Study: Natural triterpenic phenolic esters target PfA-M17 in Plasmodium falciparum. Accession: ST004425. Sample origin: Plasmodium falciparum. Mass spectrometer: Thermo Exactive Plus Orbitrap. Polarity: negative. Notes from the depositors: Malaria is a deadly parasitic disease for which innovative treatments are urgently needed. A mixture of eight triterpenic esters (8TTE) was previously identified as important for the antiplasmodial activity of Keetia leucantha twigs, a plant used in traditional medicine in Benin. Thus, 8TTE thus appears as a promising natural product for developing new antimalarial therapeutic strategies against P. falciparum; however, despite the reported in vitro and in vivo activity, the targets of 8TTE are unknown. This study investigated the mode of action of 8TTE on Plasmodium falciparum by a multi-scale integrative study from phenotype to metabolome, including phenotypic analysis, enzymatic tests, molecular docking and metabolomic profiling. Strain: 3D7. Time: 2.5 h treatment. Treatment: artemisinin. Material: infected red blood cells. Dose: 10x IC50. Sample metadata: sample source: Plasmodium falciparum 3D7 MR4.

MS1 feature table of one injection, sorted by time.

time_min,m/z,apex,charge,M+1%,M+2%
19.24,451.318,5.7e5,-,-,-
19.24,450.347,5.6e5,-,-,-
19.24,593.490,5.2e5,-,-,-
19.24,255.172,5.0e5,-,-,-
19.24,555.474,4.9e5,-,-,-
19.25,309.219,3.2e6,1,17,-
19.25,373.312,2.0e6,1,19,80
19.25,592.397,1.8e6,1,36,-
19.25,648.459,1.1e6,1,41,-
19.25,622.516,9.8e5,1,32,-
19.25,551.371,9.5e5,-,-,-
19.25,510.391,8.8e5,-,-,-
19.25,331.239,8.2e5,-,-,-
19.25,626.439,6.3e5,-,-,-
19.25,541.459,5.6e5,-,-,-
19.25,418.316,5.3e5,-,-,-
19.25,568.506,5.2e5,-,-,-
19.25,603.449,5.0e5,-,-,-
19.26,283.239,3.9e6,1,17,-
19.26,596.537,3.9e6,1,39,7
19.26,596.428,3.8e6,1,35,-
19.26,425.339,3.4e6,1,25,-
19.26,371.292,3.0e6,1,25,-
19.26,606.413,1.8e6,1,34,-
19.26,380.208,1.8e6,-,-,-
19.26,613.407,1.7e6,1,39,-
19.26,610.444,1.4e6,1,40,-
19.26,344.259,1.1e6,-,-,-
19.26,583.397,1.0e6,1,38,-
19.26,624.423,9.0e5,-,-,-
19.26,711.564,8.7e5,1,39,-
19.26,523.339,8.6e5,-,-,-
19.26,349.226,7.2e5,-,-,-
19.26,625.589,7.1e5,-,-,-
19.26,663.471,6.6e5,-,-,-
19.26,620.428,6.1e5,-,-,-
19.26,319.216,4.9e6,1,16,34
19.26,297.218,3.8e6,1,18,-
19.26,580.433,3.5e6,1,34,-
19.26,402.211,2.5e6,1,17,-
